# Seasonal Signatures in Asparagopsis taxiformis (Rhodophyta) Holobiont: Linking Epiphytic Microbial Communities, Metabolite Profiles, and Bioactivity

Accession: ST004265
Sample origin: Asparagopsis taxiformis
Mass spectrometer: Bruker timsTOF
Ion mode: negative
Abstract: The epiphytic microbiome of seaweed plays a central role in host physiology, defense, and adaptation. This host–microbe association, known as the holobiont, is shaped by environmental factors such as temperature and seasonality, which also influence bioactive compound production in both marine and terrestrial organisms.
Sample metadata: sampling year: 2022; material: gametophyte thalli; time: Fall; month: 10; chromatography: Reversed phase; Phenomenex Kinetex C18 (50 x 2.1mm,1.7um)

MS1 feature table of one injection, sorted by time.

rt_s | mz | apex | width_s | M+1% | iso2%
26 | 161.0457 | 2.1e4 | 8 | - | -
26 | 146.9938 | 1.1e4 | 7 | - | -
26 | 180.9145 | 7.0e3 | 7 | - | -
26 | 145.0508 | 6.4e3 | 11 | - | -
26 | 182.9125 | 6.3e3 | 5 | - | -
26 | 101.0246 | 5.6e3 | 9 | - | -
26 | 294.6894 | 4.8e3 | 9 | - | -
28 | 203.0199 | 6.4e4 | 7 | - | -
28 | 160.8432 | 6.2e4 | 6 | - | -
28 | 116.9831 | 4.3e4 | 9 | - | -
28 | 281.9173 | 4.0e4 | 6 | - | -
28 | 135.0301 | 3.9e4 | 9 | - | -
28 | 118.9987 | 2.9e4 | 7 | - | -
28 | 158.8450 | 2.9e4 | 6 | - | -
28 | 162.8411 | 2.9e4 | 6 | - | -
28 | 279.9193 | 2.2e4 | 6 | - | -
28 | 283.9152 | 2.0e4 | 6 | - | -
28 | 137.0094 | 1.7e4 | 6 | - | -
28 | 100.9880 | 1.5e4 | 9 | - | -
28 | 219.0151 | 1.5e4 | 6 | - | -
28 | 145.0143 | 8.6e3 | 9 | - | -
28 | 284.9446 | 6.9e3 | 6 | - | -
28 | 201.0038 | 6.6e3 | 7 | - | -
28 | 205.0356 | 6.0e3 | 7 | - | -
28 | 221.0306 | 5.9e3 | 7 | - | -
28 | 282.9458 | 5.5e3 | 7 | - | -
28 | 189.0408 | 5.1e3 | 7 | - | -
28 | 296.6873 | 4.9e3 | 7 | - | -
30 | 182.8251 | 2.3e5 | 7 | - | -
30 | 180.8272 | 1.3e5 | 7 | - | -
30 | 184.8230 | 1.2e5 | 7 | - | -
30 | 201.9910 | 5.3e4 | 7 | - | -
30 | 199.9930 | 5.2e4 | 7 | - | -
30 | 262.8387 | 5.0e4 | 6 | - | -
30 | 102.9189 | 4.5e4 | 6 | - | -
30 | 104.9170 | 4.5e4 | 6 | - | -
30 | 142.9174 | 3.1e4 | 9 | - | -
30 | 140.9195 | 2.9e4 | 9 | - | -
30 | 260.8411 | 2.5e4 | 7 | - | -
30 | 388.6396 | 2.4e4 | 6 | - | -
30 | 103.0038 | 2.3e4 | 9 | - | -
30 | 143.0351 | 2.3e4 | 7 | - | -
30 | 141.0177 | 2.1e4 | 7 | - | -
30 | 118.9119 | 1.7e4 | 8 | - | -
30 | 202.8984 | 1.7e4 | 6 | - | -
30 | 386.6416 | 1.6e4 | 6 | - | -
30 | 390.6374 | 1.5e4 | 6 | - | -
30 | 253.0933 | 1.4e4 | 9 | - | -
30 | 138.9224 | 1.4e4 | 10 | - | -
30 | 204.8968 | 1.3e4 | 6 | - | -
30 | 136.9245 | 1.3e4 | 10 | - | -
30 | 220.9093 | 1.1e4 | 7 | - | -
30 | 222.9071 | 1.1e4 | 7 | - | -
30 | 198.8871 | 1.1e4 | 7 | - | -
30 | 130.9986 | 1.1e4 | 7 | - | -
30 | 490.5475 | 1.1e4 | 6 | - | -
30 | 492.5460 | 1.0e4 | 6 | - | -
30 | 294.8029 | 1.0e4 | 7 | - | -
30 | 127.0764 | 1.0e4 | 6 | - | -
30 | 124.9908 | 9.7e3 | 7 | - | -
30 | 196.8892 | 9.6e3 | 7 | - | -
30 | 333.0194 | 8.7e3 | 7 | - | -
30 | 159.0301 | 8.3e3 | 9 | - | -
30 | 218.8913 | 7.5e3 | 6 | - | -
30 | 335.0177 | 7.3e3 | 7 | - | -
30 | 115.0403 | 7.3e3 | 7 | - | -
30 | 420.6909 | 6.7e3 | 6 | - | -
30 | 342.7649 | 6.3e3 | 6 | - | -
30 | 418.6932 | 6.2e3 | 7 | - | -
30 | 344.7634 | 6.1e3 | 6 | - | -
30 | 220.8893 | 5.9e3 | 7 | - | -
30 | 200.8667 | 5.6e3 | 7 | - | -
30 | 198.8686 | 5.1e3 | 7 | - | -
30 | 204.9132 | 5.0e3 | 7 | - | -
30 | 296.8012 | 5.0e3 | 7 | - | -
30 | 127.0032 | 4.9e3 | 9 | - | -
30 | 292.8054 | 4.8e3 | 7 | - | -
30 | 206.9108 | 4.6e3 | 7 | - | -
30 | 298.9421 | 4.1e3 | 9 | - | -
30 | 300.9401 | 3.5e3 | 7 | - | -
30 | 112.9873 | 3.5e3 | 10 | - | -
30 | 234.9064 | 3.4e3 | 7 | - | -
30 | 232.9086 | 3.4e3 | 9 | - | -
30 | 280.8281 | 3.1e3 | 7 | - | -
31 | 172.8432 | 1.5e6 | 7 | - | -
31 | 170.8452 | 7.0e5 | 6 | - | -
31 | 174.8412 | 7.0e5 | 7 | - | -
31 | 218.8315 | 5.1e5 | 7 | - | -
31 | 220.8295 | 3.4e5 | 7 | - | -
31 | 216.8332 | 2.9e5 | 7 | - | -
31 | 214.8353 | 1.6e5 | 6 | - | -
31 | 266.8180 | 9.4e4 | 7 | - | -
31 | 101.0973 | 8.5e4 | 7 | - | -
31 | 262.8218 | 8.5e4 | 7 | - | -
31 | 264.8198 | 8.0e4 | 7 | - | -
31 | 179.0387 | 6.1e4 | 7 | - | -
31 | 213.9642 | 4.8e4 | 7 | - | -
31 | 181.0543 | 4.4e4 | 7 | - | -
31 | 171.0665 | 3.7e4 | 7 | - | -
31 | 326.7526 | 3.6e4 | 7 | - | -
